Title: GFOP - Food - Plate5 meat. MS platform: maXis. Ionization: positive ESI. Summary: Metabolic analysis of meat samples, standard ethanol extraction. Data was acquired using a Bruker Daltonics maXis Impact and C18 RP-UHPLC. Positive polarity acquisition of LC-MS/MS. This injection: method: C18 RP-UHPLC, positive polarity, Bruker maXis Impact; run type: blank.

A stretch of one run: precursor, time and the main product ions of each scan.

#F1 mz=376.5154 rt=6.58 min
#1 {105.0347, 0.13}
#2 {131.0016, 0.05}
#3 {149.0135, 0.08}
#4 {149.0591, 1.00}
#5 {150.0638, 0.07}
#6 {167.0232, 0.06}

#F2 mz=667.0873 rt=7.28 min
#1 {337.0999, 0.05}
#2 {540.0113, 0.11}
#3 {622.0326, 1.00}
#4 {623.0262, 0.13}

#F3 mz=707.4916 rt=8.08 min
#1 {707.4921, 1.00}

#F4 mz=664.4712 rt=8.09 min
#1 {133.0853, 0.02}
#2 {622.0309, 0.38}
#3 {623.0280, 0.05}
#4 {664.4705, 1.00}

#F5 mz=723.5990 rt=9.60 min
#1 {361.2708, 0.03}
#2 {723.6009, 1.00}

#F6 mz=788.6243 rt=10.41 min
#1 {184.0732, 1.00}
#2 {185.0771, 0.06}
#3 {605.5486, 0.03}
#4 {785.5122, 0.15}
#5 {786.0147, 0.13}
#6 {786.5176, 0.08}
#7 {787.0189, 0.06}

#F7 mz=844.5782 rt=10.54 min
#1 {184.0743, 0.50}
#2 {621.4189, 0.05}
#3 {841.6561, 0.06}
#4 {842.6605, 0.08}
#5 {844.5779, 1.00}

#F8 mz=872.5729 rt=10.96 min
#1 {157.1230, 0.04}
#2 {200.1203, 0.07}
#3 {417.2380, 0.04}
#4 {475.2876, 0.06}
#5 {533.3395, 0.05}
#6 {577.5206, 0.05}
#7 {649.4199, 0.07}
#8 {823.5140, 0.06}
#9 {849.5815, 0.06}
#10 {850.0957, 0.04}
#11 {872.5778, 1.00}

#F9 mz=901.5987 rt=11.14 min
#1 {87.0447, 0.07}
#2 {203.1300, 0.05}
#3 {475.2908, 0.06}
#4 {533.3259, 0.05}
#5 {549.4753, 0.04}
#6 {551.5048, 0.09}
#7 {577.5128, 0.09}
#8 {578.5131, 0.05}
#9 {591.3840, 0.05}
#10 {603.5309, 0.04}
#11 {649.4186, 0.04}
#12 {765.4813, 0.04}
#13 {823.5397, 0.07}
#14 {901.5994, 1.00}

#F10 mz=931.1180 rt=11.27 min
#1 {157.1211, 0.03}
#2 {200.1205, 0.04}
#3 {417.2436, 0.05}
#4 {475.2898, 0.03}
#5 {533.3380, 0.05}
#6 {577.5214, 0.14}
#7 {578.5206, 0.08}
#8 {591.3747, 0.04}
#9 {603.5381, 0.15}
#10 {604.5320, 0.03}
#11 {649.4206, 0.05}
#12 {707.4538, 0.05}
#13 {765.5029, 0.06}
#14 {766.5079, 0.04}
#15 {823.5483, 0.05}
#16 {881.5765, 0.03}
#17 {928.1165, 0.03}
#18 {928.6395, 0.06}
#19 {931.1194, 1.00}

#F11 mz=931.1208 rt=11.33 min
#1 {200.1186, 0.05}
#2 {475.2870, 0.05}
#3 {533.3325, 0.05}
#4 {577.5245, 0.25}
#5 {578.5260, 0.11}
#6 {591.3698, 0.04}
#7 {603.5364, 0.11}
#8 {604.5400, 0.12}
#9 {605.5462, 0.07}
#10 {928.1404, 0.06}
#11 {928.6425, 0.05}
#12 {931.1192, 1.00}

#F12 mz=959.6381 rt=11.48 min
#1 {157.1197, 0.04}
#2 {417.2444, 0.08}
#3 {475.2837, 0.07}
#4 {649.4113, 0.05}
#5 {707.4572, 0.05}
#6 {765.4982, 0.04}
#7 {881.5920, 0.04}
#8 {940.6362, 0.04}
#9 {957.1476, 0.07}
#10 {957.6583, 0.07}
#11 {959.6327, 1.00}

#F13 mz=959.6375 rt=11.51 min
#1 {87.0457, 0.05}
#2 {200.1216, 0.05}
#3 {475.2907, 0.12}
#4 {649.4106, 0.06}
#5 {677.7792, 0.04}
#6 {707.4595, 0.05}
#7 {823.5364, 0.04}
#8 {957.1410, 0.04}
#9 {957.6643, 0.07}
#10 {959.6414, 1.00}

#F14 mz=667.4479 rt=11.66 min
#1 {467.3169, 0.05}
#2 {667.4435, 1.00}

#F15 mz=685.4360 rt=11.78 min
#1 {683.4395, 0.04}
#2 {685.4383, 1.00}

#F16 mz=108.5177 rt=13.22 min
#1 {57.9376, 0.73}
#2 {87.0044, 0.22}
#3 {88.0053, 0.22}
#4 {97.0098, 1.00}
#5 {99.9488, 0.36}
#6 {101.9488, 0.56}
#7 {106.0137, 0.73}

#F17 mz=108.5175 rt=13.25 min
#1 {57.9382, 0.35}
#2 {72.9379, 0.19}
#3 {87.0056, 0.21}
#4 {88.0032, 0.28}
#5 {90.9483, 0.50}
#6 {97.0112, 0.40}
#7 {99.9476, 1.00}
#8 {100.9465, 0.13}
#9 {101.9486, 0.17}
#10 {106.0204, 0.21}
